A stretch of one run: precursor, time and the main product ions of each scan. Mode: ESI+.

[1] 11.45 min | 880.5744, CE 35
m/z, intensidade
290.834, 4
292.819, 3
460.497, 13
542.361, 37
543.935, 11
544.546, 56
626.335, 13
628.352, 30
710.181, 18
711.665, 17
712.313, 53
794.160, 9
796.092, 100
834.122, 4

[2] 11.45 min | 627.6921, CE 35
m/z, intensidade
432.916, 7
459.534, 7
497.533, 9
543.227, 100
543.980, 18
555.402, 6
572.019, 5
585.811, 8
607.929, 7

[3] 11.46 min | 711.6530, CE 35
m/z, intensidade
481.753, 4
542.723, 43
543.646, 14
573.051, 9
591.933, 4
624.014, 12
625.052, 5
626.973, 100
628.102, 12
638.267, 6

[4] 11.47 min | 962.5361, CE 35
m/z, intensidade
542.336, 20
626.614, 28
709.292, 42
709.970, 9
794.326, 100
878.302, 37

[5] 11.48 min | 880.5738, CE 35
m/z, intensidade
290.841, 5
458.473, 9
542.507, 40
544.408, 62
626.219, 13
627.807, 5
628.443, 27
709.718, 4
710.323, 13
712.191, 73
794.135, 10
796.099, 100

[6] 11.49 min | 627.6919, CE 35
m/z, intensidade
465.125, 28
541.701, 13
543.497, 100

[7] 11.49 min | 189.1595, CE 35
m/z, intensidade
60.044, 19
84.070, 6
129.961, 100

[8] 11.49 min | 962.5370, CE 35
m/z, intensidade
542.478, 10
710.374, 100
794.127, 33
794.736, 15
878.675, 11

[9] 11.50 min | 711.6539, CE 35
m/z, intensidade
317.023, 16
374.676, 21
458.351, 22
541.532, 13
542.204, 15
542.822, 31
543.565, 75
553.543, 20
624.643, 27
626.971, 100
688.879, 60

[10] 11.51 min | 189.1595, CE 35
m/z, intensidade
59.941, 21
84.022, 7
129.973, 100

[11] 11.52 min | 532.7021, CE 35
m/z, intensidade
280.739, 4
290.789, 5
448.485, 100

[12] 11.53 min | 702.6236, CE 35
m/z, intensidade
450.679, 21
527.153, 9
532.407, 4
534.485, 100
616.727, 16
617.641, 15
618.517, 49

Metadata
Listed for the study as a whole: Petroselinum crispum, blank sample
Instrument: LTQ-FT (Thermo Fisher Scientific)
This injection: organism: Petroselinum crispum; treatment: greenhouse grown; tissue: shoot; cultivar: Paramount
Study: LC-MS analysis of parsley
Repository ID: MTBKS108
